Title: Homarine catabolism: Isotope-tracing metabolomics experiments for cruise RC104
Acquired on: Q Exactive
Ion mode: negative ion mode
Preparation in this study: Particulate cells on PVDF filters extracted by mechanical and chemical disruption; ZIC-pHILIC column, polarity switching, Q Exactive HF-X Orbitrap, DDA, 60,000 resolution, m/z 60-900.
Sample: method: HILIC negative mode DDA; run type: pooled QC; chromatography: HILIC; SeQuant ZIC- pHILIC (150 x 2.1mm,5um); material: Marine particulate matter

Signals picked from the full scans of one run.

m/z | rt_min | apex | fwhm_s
61.0139 | 0.06 | 1.7e4 | 17
85.9982 | 0.10 | 8.8e4 | 28
94.9640 | 0.15 | 4.7e4 | 11
169.9278 | 0.17 | 4.8e4 | 17
96.0554 | 0.17 | 3.4e4 | 17
157.0509 | 0.19 | 4.1e4 | 16
114.9350 | 0.19 | 1.7e4 | 44
140.0454 | 0.19 | 1.4e4 | 16
98.9325 | 0.19 | 1.2e4 | 18
63.9912 | 0.22 | 7.6e4 | 15
163.0615 | 0.22 | 4.2e4 | 17
62.9840 | 0.22 | 4.0e4 | 6
162.0775 | 0.24 | 1.2e4 | 11
198.0779 | 0.26 | 1.8e4 | 13
211.7861 | 0.26 | 1.2e4 | 12
84.0189 | 0.28 | 1.4e4 | 14
61.0364 | 0.31 | 1.8e4 | 9
123.0186 | 0.31 | 1.4e4 | 14
212.0183 | 0.33 | 3.9e4 | 20
292.1916 | 0.33 | 3.0e4 | 45
222.1572 | 0.35 | 3.0e4 | 6
212.8763 | 0.35 | 1.4e4 | 17
143.9145 | 0.35 | 1.3e4 | 31
61.0166 | 0.36 | 7.1e4 | 6
211.9114 | 0.36 | 3.4e4 | 19
61.0008 | 0.39 | 8.5e4 | 7
178.9330 | 0.39 | 1.3e4 | 23
87.0074 | 0.43 | 1.5e4 | 14
313.9092 | 0.45 | 1.5e4 | 63
297.1527 | 0.45 | 1.4e4 | 25
171.1017 | 0.45 | 1.3e4 | 36
61.1150 | 0.47 | 9.5e4 | 6
211.2788 | 0.47 | 5.7e4 | 20
76.9900 | 0.47 | 1.3e4 | 9
212.8743 | 0.49 | 5.5e4 | 11
124.0003 | 0.49 | 2.8e4 | 74
94.0366 | 0.49 | 1.6e4 | 25
212.1308 | 0.51 | 4.0e4 | 19
211.0664 | 0.54 | 1.3e4 | 14
152.0342 | 0.56 | 1.5e4 | 10
